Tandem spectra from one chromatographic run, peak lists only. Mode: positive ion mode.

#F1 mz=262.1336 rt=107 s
mz_values = [132.098, 133.080, 133.101, 153.093, 164.087, 170.209, 172.066, 194.951, 204.053, 211.087, 220.068, 227.080, 228.145, 244.119, 244.141, 262.130]
intensity_values = [0.491, 0.330, 0.429, 0.393, 0.384, 0.527, 0.456, 0.411, 0.706, 0.536, 0.259, 0.384, 0.571, 0.456, 0.232, 1.000]

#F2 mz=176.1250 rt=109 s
mz_values = [89.977, 99.082, 101.053, 106.985, 113.959, 115.982, 116.076, 117.936, 133.085, 141.085, 158.007, 158.085, 159.096, 159.945, 159.965, 160.063, 160.102, 160.975, 170.198]
intensity_values = [0.074, 0.322, 0.369, 0.463, 0.396, 0.456, 0.409, 0.262, 0.356, 1.000, 0.389, 0.483, 0.423, 0.389, 0.255, 0.376, 0.289, 0.335, 0.154]

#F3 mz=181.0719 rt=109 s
mz_values = [95.974, 97.948, 109.066, 111.962, 113.963, 124.053, 136.118, 138.066, 141.951, 143.996, 145.045, 159.964, 159.993, 161.063, 162.946, 175.978, 181.069]
intensity_values = [0.117, 0.151, 0.169, 0.091, 0.169, 0.137, 0.157, 0.171, 0.114, 0.126, 0.126, 0.414, 0.171, 0.206, 0.114, 0.160, 1.000]

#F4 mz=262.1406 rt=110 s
mz_values = [83.081, 84.039, 86.096, 91.048, 125.988, 132.094, 163.108, 167.116, 169.085, 177.957, 198.111, 205.103, 214.932, 217.038, 217.071, 225.006, 227.092, 262.139]
intensity_values = [0.336, 0.066, 0.401, 0.388, 0.257, 0.316, 0.112, 0.539, 0.401, 0.428, 0.408, 0.250, 0.434, 0.290, 0.244, 0.165, 0.309, 1.000]

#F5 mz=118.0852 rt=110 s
mz_values = [101.005, 118.085]
intensity_values = [0.402, 1.000]

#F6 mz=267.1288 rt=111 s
mz_values = [109.059, 135.095, 174.891, 190.071, 207.060, 207.103, 207.765, 222.915, 248.118, 248.901, 250.938, 267.126]
intensity_values = [0.517, 0.441, 0.585, 0.458, 0.415, 0.424, 0.051, 0.331, 0.356, 0.441, 0.534, 1.000]

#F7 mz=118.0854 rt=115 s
mz_values = [102.049, 118.085]
intensity_values = [0.234, 1.000]

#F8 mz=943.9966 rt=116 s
mz_values = [203.069, 274.025, 283.146, 312.909, 417.952, 445.852, 485.014, 607.076, 612.870, 685.043, 687.001, 740.907, 756.880, 774.897, 787.125, 816.895, 882.628, 887.970, 922.069, 940.524, 941.463, 944.003]
intensity_values = [0.215, 0.186, 0.237, 0.181, 0.266, 0.373, 0.158, 0.175, 0.237, 0.220, 0.215, 0.243, 0.169, 0.147, 0.429, 0.158, 0.147, 0.237, 0.243, 0.237, 0.226, 1.000]

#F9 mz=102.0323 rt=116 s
mz_values = [79.015, 88.027, 89.024, 90.529, 96.706, 99.532]
intensity_values = [0.691, 0.700, 0.463, 0.682, 0.055, 1.000]

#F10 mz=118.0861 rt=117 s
mz_values = [80.892, 98.957, 100.080, 100.995, 118.084]
intensity_values = [0.415, 0.303, 0.368, 0.224, 1.000]

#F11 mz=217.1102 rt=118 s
mz_values = [101.059, 111.043, 121.065, 144.089, 147.078, 149.139, 155.097, 165.089, 178.071, 180.167, 181.094, 183.102, 183.173, 184.095, 194.937, 198.979, 199.094]
intensity_values = [0.248, 0.187, 0.165, 0.356, 0.113, 0.083, 0.257, 0.061, 0.078, 0.204, 0.265, 1.000, 0.278, 0.235, 0.165, 0.244, 0.178]

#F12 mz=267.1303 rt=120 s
mz_values = [98.064, 120.083, 202.990, 224.121, 249.120, 267.133]
intensity_values = [0.594, 0.428, 0.384, 0.211, 0.376, 1.000]

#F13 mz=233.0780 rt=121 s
mz_values = [101.063, 119.130, 173.094, 215.188, 216.166, 217.107, 233.079]
intensity_values = [0.417, 0.117, 0.392, 0.308, 0.408, 0.408, 1.000]

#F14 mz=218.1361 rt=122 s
mz_values = [99.130, 119.085, 138.101, 141.067, 144.082, 145.080, 170.058, 173.118, 183.104, 189.075, 191.007, 199.136, 201.074, 201.108, 202.113]
intensity_values = [0.190, 0.335, 0.215, 0.494, 0.639, 0.361, 0.240, 0.481, 1.000, 0.228, 0.127, 0.171, 0.329, 0.240, 0.234]

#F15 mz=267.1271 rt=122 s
mz_values = [128.047, 171.084, 210.911, 223.030, 234.811, 249.127, 250.207, 251.142, 254.128, 265.241, 267.127]
intensity_values = [0.347, 0.353, 0.293, 0.500, 0.247, 0.307, 0.467, 0.367, 0.307, 0.360, 1.000]

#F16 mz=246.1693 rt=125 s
mz_values = [86.095, 123.119, 127.032, 140.068, 141.093, 141.826, 143.117, 164.153, 188.098, 193.081, 200.187]
intensity_values = [1.000, 0.655, 0.810, 0.414, 0.690, 0.397, 0.793, 0.983, 0.742, 0.724, 0.621]

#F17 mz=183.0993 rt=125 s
mz_values = [85.060, 97.967, 98.967, 99.041, 113.961, 123.086, 125.059, 137.103, 141.091, 141.960, 143.998, 148.075, 153.088, 155.835, 159.967, 160.063, 165.092, 166.094, 167.072, 172.052, 177.984, 183.100]
intensity_values = [0.180, 0.187, 0.171, 0.184, 0.426, 0.223, 0.272, 0.187, 0.210, 0.341, 0.174, 0.180, 0.193, 0.184, 1.000, 0.229, 0.331, 0.426, 0.207, 0.259, 0.469, 0.853]

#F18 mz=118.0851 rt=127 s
mz_values = [90.947, 96.013, 101.061, 118.084]
intensity_values = [0.154, 0.229, 0.229, 1.000]

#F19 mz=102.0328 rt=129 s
mz_values = [99.531, 99.740]
intensity_values = [1.000, 0.177]

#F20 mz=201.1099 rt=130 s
mz_values = [96.080, 97.095, 97.965, 131.977, 140.106, 153.958, 158.115, 165.028, 165.097, 168.083, 176.218, 178.984, 182.984, 183.095, 183.146, 184.108]
intensity_values = [0.380, 0.397, 0.504, 0.355, 1.000, 0.512, 0.620, 0.463, 0.388, 0.306, 0.413, 0.372, 0.752, 0.562, 0.289, 0.488]

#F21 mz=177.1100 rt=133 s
mz_values = [97.969, 101.059, 113.963, 115.076, 125.001, 125.054, 130.004, 133.085, 137.059, 141.824, 141.956, 143.070, 146.964, 157.972, 159.001, 159.078, 159.136, 159.969, 160.068, 160.103, 161.076, 177.106]
intensity_values = [0.718, 0.473, 0.354, 0.491, 0.473, 0.582, 0.573, 0.354, 0.418, 0.336, 0.473, 0.536, 0.627, 0.609, 0.591, 0.545, 0.545, 0.945, 0.655, 0.446, 0.436, 1.000]

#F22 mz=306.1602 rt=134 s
mz_values = [111.114, 115.118, 116.074, 125.059, 138.064, 139.084, 141.091, 185.086, 187.115, 190.041, 193.098, 195.128, 207.060, 221.060, 234.985, 247.117, 253.142, 262.139, 265.002, 287.148, 287.182, 289.264]
intensity_values = [0.675, 0.625, 0.875, 0.550, 0.588, 0.725, 0.675, 0.950, 1.000, 0.512, 0.537, 0.775, 0.512, 0.688, 0.950, 0.650, 0.738, 0.700, 0.637, 0.512, 0.875, 0.512]

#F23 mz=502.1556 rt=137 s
mz_values = [171.094, 191.040, 241.122, 241.144, 257.107, 264.177, 266.145, 283.141, 291.853, 297.165, 303.126, 343.105, 343.142, 356.043, 381.173, 382.206, 384.148, 391.724, 416.994, 458.092, 500.205, 502.158]
intensity_values = [0.408, 0.476, 0.651, 0.398, 0.466, 0.515, 0.447, 0.524, 0.563, 0.398, 0.389, 0.573, 0.389, 0.369, 0.427, 0.389, 0.408, 0.621, 0.398, 0.418, 0.398, 1.000]

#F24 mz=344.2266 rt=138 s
mz_values = [89.057, 133.084, 134.089, 177.111, 185.079, 327.200, 328.202, 329.203, 344.224]
intensity_values = [0.187, 0.196, 0.056, 0.124, 0.093, 1.000, 0.169, 0.051, 0.231]

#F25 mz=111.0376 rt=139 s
mz_values = [87.006, 99.003, 99.020, 99.110, 105.008, 107.844, 107.926, 108.125, 111.040]
intensity_values = [0.690, 0.640, 1.000, 0.220, 0.440, 0.190, 0.140, 0.160, 0.670]

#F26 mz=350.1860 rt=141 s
mz_values = [107.970, 117.033, 127.113, 139.114, 143.110, 163.093, 181.100, 183.206, 185.074, 186.080, 197.083, 199.086, 217.202, 225.146, 227.200, 251.174, 298.163, 310.106, 330.078, 333.101, 348.221, 350.190]
intensity_values = [0.133, 0.120, 0.206, 0.155, 0.125, 0.148, 0.095, 0.130, 0.223, 0.115, 0.145, 0.110, 0.168, 0.095, 0.171, 0.140, 0.155, 0.143, 0.108, 0.155, 0.118, 1.000]

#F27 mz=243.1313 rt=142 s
mz_values = [86.097, 125.092, 127.151, 129.063, 132.102, 135.120, 160.932, 177.978, 180.985, 183.136, 191.065, 193.126, 196.851, 197.129, 207.104, 209.111, 213.129, 225.057, 225.105, 227.122, 227.200, 243.133]
intensity_values = [0.176, 0.212, 0.187, 0.447, 0.461, 0.194, 0.223, 0.198, 0.234, 0.209, 0.201, 0.212, 0.205, 1.000, 0.161, 0.242, 0.227, 0.176, 0.165, 0.165, 0.227, 0.542]

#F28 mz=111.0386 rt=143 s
mz_values = [99.011, 108.018]
intensity_values = [1.000, 0.779]

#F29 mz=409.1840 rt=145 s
mz_values = [103.081, 107.047, 107.090, 109.061, 112.086, 115.108, 142.089, 197.907, 224.112, 228.175, 234.059, 236.092, 250.120, 254.030, 279.162, 291.160, 325.030, 330.175, 343.031, 407.159, 407.288, 409.181]
intensity_values = [0.268, 0.209, 0.304, 0.205, 0.241, 0.205, 0.232, 0.250, 0.182, 0.377, 0.245, 0.227, 0.177, 0.182, 0.200, 0.236, 0.177, 0.191, 0.200, 0.250, 0.182, 1.000]

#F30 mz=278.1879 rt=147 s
mz_values = [97.062, 115.090, 117.070, 148.070, 149.090, 155.099, 164.099, 190.077, 191.058, 195.842, 200.111, 207.129, 221.119, 225.109, 229.091, 233.123, 243.157]
intensity_values = [0.608, 0.635, 0.770, 0.162, 0.621, 0.729, 0.567, 0.419, 1.000, 0.081, 0.702, 0.594, 0.756, 0.581, 0.675, 0.324, 0.946]

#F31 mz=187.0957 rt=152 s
mz_values = [95.086, 123.076, 125.096, 134.960, 141.094, 148.976, 150.850, 151.075, 159.098, 169.088, 169.116, 175.027, 181.011, 181.970, 187.093]
intensity_values = [0.605, 0.816, 0.526, 0.421, 0.640, 0.412, 0.570, 1.000, 0.509, 0.930, 0.588, 0.342, 0.342, 0.290, 0.877]

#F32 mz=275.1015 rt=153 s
mz_values = [104.073, 118.059, 123.079, 123.121, 130.061, 157.084, 159.085, 160.098, 163.151, 166.062, 168.088, 173.034, 174.092, 183.092, 184.073, 202.158, 240.056, 241.103, 257.151, 258.073, 273.058, 275.104]
intensity_values = [0.358, 0.342, 0.423, 0.350, 0.585, 0.415, 0.398, 0.455, 0.553, 0.553, 0.390, 0.634, 0.366, 0.415, 0.610, 0.488, 0.521, 0.358, 0.358, 0.423, 0.528, 1.000]

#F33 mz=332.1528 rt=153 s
mz_values = [89.070, 111.074, 113.969, 123.048, 149.057, 149.098, 171.149, 176.149, 197.077, 224.136, 231.115, 240.286, 250.100, 271.117, 279.156, 286.164, 291.224, 293.240, 299.133, 299.158, 313.163, 315.120]
intensity_values = [0.419, 0.262, 0.186, 0.224, 1.000, 0.229, 0.171, 0.233, 0.233, 0.162, 0.248, 0.209, 0.267, 0.314, 0.171, 0.214, 0.338, 0.167, 0.190, 0.257, 0.200, 0.281]

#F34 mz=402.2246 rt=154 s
mz_values = [103.037, 105.036, 119.063, 131.067, 140.069, 159.076, 167.077, 184.119, 189.128, 191.086, 195.128, 235.112, 239.153, 255.102, 296.116, 300.142, 311.174, 351.134, 359.249, 370.282, 383.286, 385.203]
intensity_values = [0.491, 0.373, 0.491, 0.424, 0.678, 0.381, 0.390, 0.373, 0.746, 0.500, 0.424, 0.508, 0.297, 0.508, 0.356, 0.610, 0.424, 0.415, 0.517, 0.297, 0.331, 1.000]

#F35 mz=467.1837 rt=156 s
mz_values = [107.085, 115.050, 172.117, 176.047, 216.935, 257.046, 287.225, 299.162, 332.052, 335.124, 338.096, 349.192, 387.063, 401.160, 405.267, 407.191, 416.044, 429.170, 449.220, 462.865, 465.244, 467.182]
intensity_values = [0.555, 0.535, 0.525, 0.366, 0.416, 0.436, 0.446, 0.495, 0.436, 0.624, 0.495, 0.782, 0.346, 0.406, 0.436, 0.396, 0.574, 0.406, 0.505, 0.337, 0.555, 1.000]

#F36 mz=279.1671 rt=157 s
mz_values = [86.095, 90.979, 107.085, 137.091, 149.019, 167.038, 167.105, 176.149, 181.113, 221.018, 228.090, 242.166, 244.156, 245.108, 248.098, 261.129, 262.151]
intensity_values = [1.000, 0.238, 0.298, 0.322, 0.375, 0.327, 0.214, 0.345, 0.393, 0.244, 0.303, 0.274, 0.333, 0.226, 0.322, 0.179, 0.298]

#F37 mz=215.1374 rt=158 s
mz_values = [104.038, 109.103, 125.059, 125.092, 137.096, 138.096, 151.147, 154.124, 155.106, 156.094, 172.132, 182.075, 188.957, 194.088, 195.064, 197.114]
intensity_values = [0.310, 0.345, 0.369, 0.226, 0.310, 0.322, 0.399, 0.417, 0.899, 0.226, 1.000, 0.399, 0.232, 0.286, 0.250, 0.315]

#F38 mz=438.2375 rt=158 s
mz_values = [106.047, 112.147, 129.099, 134.089, 156.044, 177.119, 197.080, 216.915, 239.157, 245.012, 293.918, 297.154, 329.186, 364.818, 376.144, 419.258, 419.714, 429.208, 429.764, 432.815, 435.210, 438.240]
intensity_values = [0.074, 0.073, 0.107, 0.097, 0.073, 0.083, 0.073, 0.076, 0.080, 0.079, 0.089, 0.079, 0.074, 0.085, 0.095, 0.089, 0.083, 0.097, 0.080, 0.092, 0.110, 1.000]

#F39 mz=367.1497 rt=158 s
mz_values = [139.051, 140.061, 165.064, 167.044, 168.024, 193.076, 196.082, 207.071, 207.169, 216.026, 264.128, 265.105, 274.124, 279.927, 281.126, 285.943, 327.130, 349.150, 357.072, 365.163, 365.193, 367.150]
intensity_values = [0.253, 0.295, 0.217, 0.198, 0.226, 0.240, 0.281, 0.189, 0.364, 0.240, 0.194, 0.272, 0.221, 0.263, 0.281, 0.327, 0.290, 0.401, 0.267, 0.272, 0.244, 1.000]

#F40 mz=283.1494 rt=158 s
mz_values = [97.021, 110.973, 111.103, 115.080, 129.095, 153.051, 159.076, 192.977, 201.128, 207.099, 211.108, 217.029, 220.177, 224.133, 225.098, 227.116, 247.139, 249.108, 265.124, 266.142, 267.168, 283.153]
intensity_values = [0.341, 0.254, 0.341, 0.272, 0.237, 0.306, 0.353, 0.295, 0.306, 0.277, 0.289, 0.399, 0.202, 0.335, 0.295, 0.260, 0.301, 0.197, 0.370, 0.266, 0.220, 1.000]

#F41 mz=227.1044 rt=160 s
mz_values = [93.067, 107.077, 133.066, 148.131, 149.049, 149.129, 151.085, 151.109, 155.060, 166.092, 167.141, 171.032, 173.100, 182.040, 205.091, 208.114, 209.145, 211.101, 227.101]
intensity_values = [0.304, 0.336, 0.352, 0.392, 0.384, 0.368, 0.216, 0.264, 0.216, 0.256, 0.368, 0.248, 0.496, 0.368, 0.640, 0.368, 0.296, 0.392, 1.000]

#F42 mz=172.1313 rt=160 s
mz_values = [109.069, 109.103, 110.102, 112.079, 135.115, 137.047, 138.101, 148.981, 153.085, 154.121, 155.069, 155.122, 155.131, 160.060, 172.134]
intensity_values = [0.187, 0.291, 0.177, 0.161, 0.167, 0.194, 0.087, 0.157, 0.164, 0.231, 0.214, 0.231, 0.268, 0.084, 1.000]

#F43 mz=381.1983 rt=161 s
mz_values = [104.066, 150.985, 151.107, 169.082, 248.129, 294.081, 316.145, 320.148, 321.152, 323.164, 323.197, 329.178, 335.029, 339.886, 341.221, 345.184, 363.144, 363.201, 369.911, 379.168, 379.211, 381.201]
intensity_values = [0.365, 0.314, 0.372, 0.372, 0.212, 0.234, 0.219, 0.321, 0.241, 0.241, 0.263, 0.387, 0.321, 0.299, 0.190, 0.380, 0.336, 0.336, 0.248, 0.394, 0.277, 1.000]

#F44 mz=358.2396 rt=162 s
mz_values = [103.076, 105.036, 109.063, 133.087, 134.084, 136.069, 147.102, 147.121, 156.076, 163.075, 169.085, 177.109, 183.098, 187.093, 199.099, 225.155, 228.142, 259.080, 270.100, 316.160, 341.215, 342.220]
intensity_values = [1.000, 0.444, 0.427, 0.355, 0.419, 0.403, 0.363, 0.363, 0.605, 0.589, 0.460, 0.411, 0.371, 0.436, 0.371, 0.427, 0.460, 0.452, 0.355, 0.363, 0.476, 0.807]

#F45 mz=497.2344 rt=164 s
mz_values = [121.078, 127.034, 137.060, 149.098, 185.037, 189.121, 205.065, 225.113, 252.151, 279.150, 281.093, 283.156, 298.894, 308.110, 315.157, 374.984, 406.113, 434.831, 445.236, 495.246, 495.605, 497.232]
intensity_values = [0.579, 0.395, 0.482, 0.570, 0.430, 0.430, 0.474, 0.509, 0.535, 0.544, 0.588, 0.553, 0.526, 0.518, 0.412, 0.526, 0.509, 0.509, 0.465, 0.482, 0.465, 1.000]

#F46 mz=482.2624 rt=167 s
mz_values = [74.936, 135.076, 139.067, 145.038, 149.090, 228.136, 237.046, 250.121, 257.124, 296.182, 320.074, 327.043, 378.097, 379.118, 381.091, 393.185, 402.228, 463.289, 464.260, 480.256, 480.397, 482.260]
intensity_values = [0.185, 0.162, 0.176, 0.215, 0.172, 0.152, 0.152, 0.265, 0.166, 0.209, 0.162, 0.172, 0.162, 0.222, 0.215, 0.169, 0.166, 0.209, 0.159, 0.162, 0.162, 1.000]

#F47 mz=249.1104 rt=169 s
mz_values = [95.087, 121.063, 125.088, 131.077, 136.120, 145.057, 145.100, 149.098, 157.059, 159.071, 170.121, 173.056, 175.120, 178.065, 187.069, 214.163, 231.103, 231.137, 234.087]
intensity_values = [0.895, 0.842, 0.303, 0.461, 0.434, 0.737, 0.802, 0.802, 0.553, 1.000, 0.908, 0.750, 0.605, 0.197, 0.737, 0.618, 0.829, 0.790, 0.474]

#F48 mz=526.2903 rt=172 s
mz_values = [89.069, 151.031, 163.078, 181.038, 185.078, 221.143, 233.145, 239.082, 255.080, 267.161, 289.085, 290.117, 295.068, 409.188, 421.198, 469.110, 469.196, 471.005, 482.277, 509.173, 523.337, 526.284]
intensity_values = [0.144, 0.156, 0.154, 0.159, 0.127, 0.144, 0.189, 0.201, 0.139, 0.191, 0.154, 0.136, 0.141, 0.139, 0.184, 0.139, 0.186, 0.156, 0.176, 0.169, 0.151, 1.000]

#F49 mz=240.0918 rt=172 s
mz_values = [99.041, 125.101, 130.095, 135.125, 163.062, 177.104, 181.124, 205.012, 208.074, 211.131, 221.081, 221.179, 222.817, 222.962, 223.021, 225.116, 238.113, 240.092]
intensity_values = [0.358, 0.311, 0.378, 0.453, 0.412, 0.392, 0.304, 0.338, 0.493, 0.155, 0.487, 0.210, 0.284, 0.250, 0.230, 0.311, 0.257, 1.000]

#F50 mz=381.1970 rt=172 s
mz_values = [93.068, 155.099, 163.075, 168.053, 168.084, 173.069, 242.984, 255.999, 267.093, 319.161, 333.162, 346.135, 347.123, 350.912, 352.194, 352.989, 363.141, 363.192, 365.171, 366.236, 367.279, 381.198]
intensity_values = [0.477, 0.453, 0.438, 0.492, 0.453, 0.383, 0.406, 0.359, 0.375, 0.336, 0.422, 0.391, 0.328, 0.336, 0.469, 0.344, 0.344, 0.359, 0.352, 0.375, 0.445, 1.000]

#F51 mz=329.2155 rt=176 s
mz_values = [80.073, 84.079, 137.056, 137.115, 143.108, 151.049, 153.054, 161.066, 169.015, 209.117, 235.128, 237.085, 251.117, 251.221, 263.328, 279.133, 288.144, 299.089, 304.124, 306.134, 311.076, 313.174]
intensity_values = [0.593, 0.572, 0.703, 0.583, 0.648, 0.670, 0.637, 0.648, 0.670, 0.693, 0.670, 0.978, 0.637, 0.824, 0.626, 0.725, 0.604, 0.769, 0.670, 0.659, 0.857, 1.000]

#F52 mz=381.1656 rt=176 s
mz_values = [106.045, 133.085, 165.059, 166.087, 179.067, 181.051, 185.043, 193.093, 207.046, 228.172, 267.165, 281.136, 282.127, 301.088, 303.192, 304.173, 315.030, 346.143, 362.684, 363.157, 365.194, 381.166]
intensity_values = [0.401, 0.321, 0.307, 0.274, 0.453, 0.434, 0.260, 0.382, 0.260, 0.297, 0.264, 0.297, 0.330, 0.264, 0.255, 0.283, 0.283, 0.292, 0.302, 0.500, 0.335, 1.000]

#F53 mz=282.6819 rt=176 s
mz_values = [99.045, 123.044, 128.982, 131.054, 133.085, 155.104, 159.079, 178.105, 181.042, 182.985, 191.106, 193.073, 196.166, 197.102, 199.128, 225.109, 237.037, 248.130, 252.164, 267.158, 270.068, 281.144]
intensity_values = [0.446, 0.685, 0.385, 0.408, 0.408, 0.669, 0.377, 0.438, 0.400, 0.354, 0.338, 0.354, 0.392, 0.492, 1.000, 0.523, 0.446, 0.423, 0.377, 0.385, 0.531, 0.461]

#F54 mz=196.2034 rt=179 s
mz_values = [114.126, 121.096, 135.085, 168.999, 178.918, 178.968, 179.101, 190.985, 196.203]
intensity_values = [0.156, 0.121, 0.142, 0.091, 0.037, 0.028, 0.119, 0.133, 1.000]

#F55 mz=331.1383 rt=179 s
mz_values = [91.049, 95.046, 111.038, 127.032, 144.096, 149.057, 151.095, 171.120, 191.185, 209.110, 211.066, 241.082, 269.209, 271.087, 277.143, 277.186, 289.121, 301.204, 313.197, 314.070, 324.689, 329.146]
intensity_values = [0.370, 0.425, 0.384, 0.411, 0.609, 1.000, 0.418, 0.363, 0.452, 0.349, 0.431, 0.466, 0.609, 0.349, 0.356, 0.356, 0.418, 0.431, 0.390, 0.343, 0.431, 0.384]

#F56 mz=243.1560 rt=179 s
mz_values = [86.114, 99.040, 109.099, 157.061, 165.127, 167.103, 168.968, 178.976, 182.021, 184.105, 189.103, 197.107, 203.080, 206.123, 227.137, 227.161]
intensity_values = [1.000, 0.217, 0.768, 0.725, 0.710, 0.652, 0.638, 0.507, 0.696, 0.826, 0.623, 0.478, 0.913, 0.652, 0.623, 0.290]

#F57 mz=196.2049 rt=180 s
mz_values = [107.065, 111.043, 111.141, 114.128, 130.954, 133.082, 152.121, 159.091, 160.048, 163.057, 179.095, 196.202]
intensity_values = [0.196, 0.258, 0.192, 0.250, 0.150, 0.138, 0.196, 0.069, 0.177, 0.254, 0.204, 1.000]

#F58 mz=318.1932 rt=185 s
mz_values = [80.054, 89.058, 102.066, 107.073, 111.080, 112.086, 124.080, 133.086, 155.097, 164.102, 165.097, 177.112, 185.116, 187.117, 221.138, 239.132, 245.152, 262.033, 281.143, 283.178, 293.155, 299.189]
intensity_values = [0.327, 0.538, 0.312, 0.327, 0.382, 0.292, 1.000, 0.950, 0.317, 0.342, 0.327, 0.357, 0.347, 0.307, 0.673, 0.392, 0.312, 0.286, 0.281, 0.332, 0.296, 0.281]

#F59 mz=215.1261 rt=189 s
mz_values = [91.053, 94.069, 109.103, 123.088, 123.117, 125.059, 126.978, 134.103, 151.075, 152.076, 161.086, 162.991, 166.094, 167.867, 173.074, 179.107, 197.119, 199.094]
intensity_values = [0.384, 0.488, 0.504, 0.528, 0.176, 0.400, 0.488, 0.408, 1.000, 0.328, 0.392, 0.192, 0.480, 0.352, 0.400, 0.312, 0.904, 0.304]

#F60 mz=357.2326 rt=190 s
mz_values = [89.059, 102.067, 133.092, 134.102, 144.074, 147.073, 163.075, 177.053, 177.114, 179.114, 195.114, 207.094, 210.112, 221.138, 227.125, 243.266, 296.684, 338.213, 340.204, 340.235, 348.718, 351.723]
intensity_values = [0.371, 0.371, 0.791, 0.377, 0.359, 0.353, 0.335, 0.383, 0.629, 0.335, 0.347, 0.347, 0.371, 0.868, 0.347, 0.365, 0.341, 0.347, 1.000, 0.425, 0.365, 0.359]

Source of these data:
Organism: Homo sapiens
Mass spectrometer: maXis
Study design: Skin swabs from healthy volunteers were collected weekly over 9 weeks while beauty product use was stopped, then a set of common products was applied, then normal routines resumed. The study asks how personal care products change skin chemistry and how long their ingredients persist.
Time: week 0.5
Clinical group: healthy
Method: C18 positive ESI, maXis Q-TOF
Material: skin swab, Arm
Treatment: personal products before study
Title: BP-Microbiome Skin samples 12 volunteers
